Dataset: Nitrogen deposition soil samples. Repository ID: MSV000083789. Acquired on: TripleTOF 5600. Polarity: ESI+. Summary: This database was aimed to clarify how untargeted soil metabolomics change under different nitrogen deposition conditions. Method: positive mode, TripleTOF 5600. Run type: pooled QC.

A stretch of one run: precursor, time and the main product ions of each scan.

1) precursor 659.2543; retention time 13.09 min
m/z (Th)	Abundance
105.0698	49
358.3044	122
358.3191	53
359.3086	101
359.3317	64
360.3171	42
360.3305	32
376.3421	65
377.3095	22
377.3383	119
378.3160	158
384.3134	22
384.3272	33
385.3317	22
386.3368	99
386.3488	22
387.3375	33
575.2581	27
602.2191	41
641.5728	149
641.5961	71
641.6069	127
642.6005	283
659.2568	1000

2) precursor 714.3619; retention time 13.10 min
m/z (Th)	Abundance
105.0706	58
386.3404	451
403.3688	148
414.3725	342
431.3997	200
669.6284	100
696.6434	47
697.6562	1000
714.3609	109

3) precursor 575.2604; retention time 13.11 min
m/z (Th)	Abundance
84.0848	10
100.1129	35
134.9785	13
164.9206	9
195.0368	83
335.1270	27
385.1490	51
515.2007	42
515.2119	25
530.3674	9
575.2574	1000

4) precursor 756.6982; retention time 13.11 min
m/z (Th)	Abundance
105.0739	42
384.3264	71
386.3420	334
403.3680	101
414.3701	339
431.3884	83
431.4031	123
639.5812	127
647.6373	56
657.5950	103
667.6066	73
683.6645	95
697.6600	1000
756.6874	146

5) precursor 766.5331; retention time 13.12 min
m/z (Th)	Abundance
100.1154	30
102.1289	145
381.3949	88
402.3647	121
577.5093	326
647.6396	38
665.6546	350
708.5993	120
749.4860	289
749.5261	207
766.5387	1000

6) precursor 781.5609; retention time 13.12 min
m/z (Th)	Abundance
646.6365	141
681.6230	43
682.6511	196
723.5909	1000
723.6747	79
724.5945	110

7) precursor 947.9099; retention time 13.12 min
m/z (Th)	Abundance
364.3582	29
381.3860	82
645.6264	674
647.6494	43
663.6329	124
929.8856	103
947.9053	1000

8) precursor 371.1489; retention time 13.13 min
m/z (Th)	Abundance
71.0867	35
73.0509	113
73.0882	12
116.9681	45
134.0872	48
266.9959	204
371.1439	1000

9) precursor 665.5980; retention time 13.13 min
m/z (Th)	Abundance
100.1145	59
364.3546	42
366.3701	41
381.3822	245
383.3965	215
384.3251	66
401.3531	49
647.6387	1000
665.6033	71

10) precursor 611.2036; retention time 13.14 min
m/z (Th)	Abundance
73.0479	103
147.0652	103
221.0825	155
222.0824	143
266.9984	356
267.9968	316
281.0516	239
282.0512	162
355.0702	602
356.0693	1000
400.9809	135
401.9765	61
416.0463	56
490.0427	50

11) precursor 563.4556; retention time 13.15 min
m/z (Th)	Abundance
83.0844	58
94.0664	41
155.0649	100
173.0809	147
174.0837	155
276.2330	601
282.2750	126
318.2610	114
318.2815	333
339.2296	98
345.1497	89
346.1532	219
360.3276	1000
546.2589	973
563.4639	406

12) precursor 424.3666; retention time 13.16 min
m/z (Th)	Abundance
87.0450	180
107.0485	1000

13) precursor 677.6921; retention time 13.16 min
m/z (Th)	Abundance
67.0575	21
100.1137	108
117.1384	56
366.3726	115
383.3966	302
411.4218	52
411.4366	157
677.6851	1000

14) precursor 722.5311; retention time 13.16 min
m/z (Th)	Abundance
133.0819	61
291.2278	149
383.3938	68
411.4454	71
645.6166	178
645.6417	89
645.6597	67
663.6309	225
669.5860	91
669.6124	136
677.6868	1000

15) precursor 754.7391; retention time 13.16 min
m/z (Th)	Abundance
381.3831	489
645.5976	191
645.6307	679
663.6197	642
681.6414	1000
681.6739	131

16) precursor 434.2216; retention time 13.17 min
m/z (Th)	Abundance
74.0983	86
100.1078	50
105.0684	331
107.0521	104
117.0696	54
119.0311	81
121.0658	55
133.0648	429
145.0640	241
161.0782	127
163.0742	128
207.0616	1000

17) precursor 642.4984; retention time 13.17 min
m/z (Th)	Abundance
80.0504	67
95.0850	55
163.0733	72
177.1003	100
255.2332	90
276.2322	156
318.2722	584
339.2479	103
360.3253	480
557.2381	486
563.4532	1000

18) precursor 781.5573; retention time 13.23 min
m/z (Th)	Abundance
335.1266	42
381.3916	44
382.3842	61
645.6190	74
646.6254	272
682.6553	242
723.5987	1000
781.5521	235

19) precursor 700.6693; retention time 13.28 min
m/z (Th)	Abundance
384.3258	428
386.3383	40
401.3517	304
665.5947	1000
683.5961	249

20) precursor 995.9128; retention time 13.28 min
m/z (Th)	Abundance
384.3197	60
384.3329	88
401.3516	232
414.3686	137
431.3916	117
665.5966	54
667.6147	104
695.6451	1000
695.6893	51
695.7112	51
977.9044	241
977.9378	50
978.8600	40
995.9102	921

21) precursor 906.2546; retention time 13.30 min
m/z (Th)	Abundance
73.0486	127
147.0642	90
173.0822	65
207.0255	214
221.0860	368
281.0530	290
341.0213	708
355.0465	140
355.0627	700
355.0738	117
429.0889	1000
503.1046	56
723.5886	333
724.5796	333
724.5957	67
724.6233	333
889.3871	74

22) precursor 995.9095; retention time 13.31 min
m/z (Th)	Abundance
384.3198	159
401.3438	95
401.3618	104
414.3705	140
431.3932	153
695.6420	1000
977.8972	139
995.9067	850

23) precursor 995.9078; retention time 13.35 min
m/z (Th)	Abundance
384.3346	91
401.3476	176
403.3758	40
414.3745	89
431.4005	97
665.5907	52
667.6100	71
695.6479	1000
977.8669	55
977.9137	149
995.9057	832

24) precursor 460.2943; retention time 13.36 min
m/z (Th)	Abundance
60.0840	84
94.0662	60
136.1116	74
213.1024	158
255.1461	268
297.1955	434
339.2431	561
381.2898	1000
401.1823	68
460.2952	60

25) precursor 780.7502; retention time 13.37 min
m/z (Th)	Abundance
133.0924	45
364.3612	112
381.3763	152
381.3981	57
645.6257	1000
663.6344	414
681.6228	191
681.6548	749
723.5974	236

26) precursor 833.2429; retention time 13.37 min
m/z (Th)	Abundance
73.0454	31
147.0671	66
221.0852	163
222.0845	82
267.0107	119
281.0479	245
281.0606	92
282.0442	92
282.0591	122
283.0520	61
341.0204	168
341.0347	101
342.0253	135
353.1467	103
355.0709	361
356.0471	206
356.0693	344
415.0357	111
430.0955	227
683.0959	95
815.4767	156
833.2480	1000

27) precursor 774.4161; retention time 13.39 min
m/z (Th)	Abundance
74.0983	357
384.3252	211
401.3509	311
429.3848	57
665.5965	1000
667.6147	75
683.6098	289
693.6188	166
693.6501	76
697.6499	42
701.6155	741
706.6221	56
729.6445	50

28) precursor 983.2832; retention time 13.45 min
m/z (Th)	Abundance
384.3252	175
401.3524	250
665.5943	1000
683.6100	124
947.8578	88
965.8622	186
983.2823	115

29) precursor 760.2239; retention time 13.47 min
m/z (Th)	Abundance
384.3255	330
401.3512	288
665.5964	1000
683.6012	277
701.6155	657

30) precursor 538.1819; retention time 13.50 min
m/z (Th)	Abundance
73.0476	116
147.0648	273
148.0653	131
149.0597	111
207.0311	67
221.0811	54
222.0829	47
223.0683	89
265.0193	48
266.0167	55
281.0516	801
282.0517	453
283.0484	1000
326.9649	161
327.9610	46
328.9650	227
342.0111	86
343.0236	75
395.1757	227
416.0424	78
417.0320	337
505.1070	361
521.1427	150

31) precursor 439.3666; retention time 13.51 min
m/z (Th)	Abundance
80.0515	1000
91.0552	229
108.0507	249
133.0655	277
134.0666	278
276.2292	731
276.2356	266
318.2671	285
318.2872	713
360.3053	304
360.3229	455

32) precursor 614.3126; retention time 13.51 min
m/z (Th)	Abundance
73.0321	65
80.0512	1000
87.0422	71
133.0647	88
147.0718	184
159.0784	192
195.0395	159
223.0680	170
223.0818	113
227.1937	114
270.9983	281
290.2426	129
344.1667	211
357.0545	610
357.0819	574
358.0661	215
358.0774	72
359.0681	575
403.9846	305
535.4081	263
597.4319	93

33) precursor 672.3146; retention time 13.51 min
m/z (Th)	Abundance
80.0541	48
100.1148	27
105.0701	164
107.0511	165
119.0530	58
121.0626	29
133.0649	491
163.0785	323
181.0879	376
265.1192	87
343.1495	197
403.3599	427
654.5973	204
655.3698	409
672.3115	1000

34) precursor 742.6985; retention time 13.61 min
m/z (Th)	Abundance
74.0967	93
364.3673	69
382.3855	189
383.3960	122
384.3265	425
386.3415	115
401.3567	316
403.3696	49
495.4958	188
512.4908	55
513.5043	155
645.6117	82
645.6511	51
646.6146	61
647.6342	832
663.4349	52
665.5979	722
665.6324	123
665.6457	83
665.6716	78
666.5965	73
667.6167	83
682.6517	74
682.6776	58
683.6024	251
683.6520	1000
685.6357	47
697.6581	245

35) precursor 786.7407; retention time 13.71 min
m/z (Th)	Abundance
102.1287	1000
122.0961	124
381.3745	47
384.3353	166
385.3263	83
386.3314	59
387.3443	131
396.1702	90
401.3463	206
403.3658	97
404.3836	73
405.3766	85
439.3701	89
645.6304	92
647.6346	108
647.6633	62
651.5891	46
665.5948	78
665.6394	62
667.6147	141
668.6136	78
669.6172	559
685.6124	95
687.6201	174
702.2673	48
723.6638	65
726.6239	147
786.7384	834

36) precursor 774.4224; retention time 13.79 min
m/z (Th)	Abundance
74.0977	339
384.3223	260
386.3383	48
401.3516	260
665.5934	1000
667.6076	71
683.6056	249
685.6270	63
693.6348	114
701.6121	733
711.6249	46
729.6458	94
774.4185	154

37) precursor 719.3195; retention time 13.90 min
m/z (Th)	Abundance
384.3264	208
385.3292	230
401.3532	150
402.3559	199
665.5932	56
666.5987	1000
684.6075	226
702.6199	526
719.3160	132

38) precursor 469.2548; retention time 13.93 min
m/z (Th)	Abundance
80.0477	28
469.2513	1000

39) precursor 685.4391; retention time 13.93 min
m/z (Th)	Abundance
105.0703	81
384.3218	366
386.3410	562
401.3512	221
403.3683	218
667.6107	1000

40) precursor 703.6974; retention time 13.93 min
m/z (Th)	Abundance
105.0710	45
384.3246	205
385.3297	375
386.3355	354
387.3474	231
401.3532	178
402.3545	307
403.3641	182
404.3730	80
667.6047	768
668.6182	1000
685.6090	218
686.6224	382

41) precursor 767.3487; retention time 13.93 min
m/z (Th)	Abundance
387.3482	55
395.1799	146
703.6307	1000
709.6220	49
767.3428	539

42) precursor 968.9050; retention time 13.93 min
m/z (Th)	Abundance
384.3258	74
386.3417	184
401.3523	152
403.3663	171
666.5710	174
666.6148	87
667.6082	1000
668.6097	259
767.3506	50
950.8801	165
951.8880	590
952.8759	55

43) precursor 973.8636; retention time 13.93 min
m/z (Th)	Abundance
384.3044	29
386.3325	116
667.6254	76
689.5928	116
723.6219	30
973.8714	1000

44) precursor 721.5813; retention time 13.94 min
m/z (Th)	Abundance
385.3383	52
387.3173	44
668.6077	107
704.6176	94
707.6090	1000
721.5843	758

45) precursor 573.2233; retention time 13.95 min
m/z (Th)	Abundance
89.0617	1000
133.0820	407

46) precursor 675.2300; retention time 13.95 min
m/z (Th)	Abundance
105.0712	67
358.3122	146
359.3171	191
384.3338	70
385.3479	70
402.3560	321
609.3315	452
609.3518	498
640.5636	240
640.5908	1000
658.5941	303
675.2303	966

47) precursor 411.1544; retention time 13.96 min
m/z (Th)	Abundance
80.0488	139
80.9493	38
217.0228	166
353.1310	424
369.1303	163
411.1526	1000

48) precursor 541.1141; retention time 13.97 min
m/z (Th)	Abundance
89.0596	146
285.0509	393
396.1772	617
420.0248	318
462.3769	1000

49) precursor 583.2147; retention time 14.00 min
m/z (Th)	Abundance
136.1133	19
195.0350	42
257.1312	35
271.1570	9
395.1873	44
498.2059	73
515.1888	100
515.2112	118
515.2363	62
583.2145	1000

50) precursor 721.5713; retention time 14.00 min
m/z (Th)	Abundance
256.2193	8
385.3264	8
385.3503	8
386.3332	33
387.3589	13
402.3556	8
403.3549	13
404.3654	10
409.2054	13
666.5909	18
667.6033	47
668.6028	138
686.5987	10
686.6227	37
704.6215	122
721.5799	1000

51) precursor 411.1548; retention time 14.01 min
m/z (Th)	Abundance
80.0494	98
80.9477	23
89.0589	14
217.0185	105
290.2371	52
353.1313	48
411.1539	1000
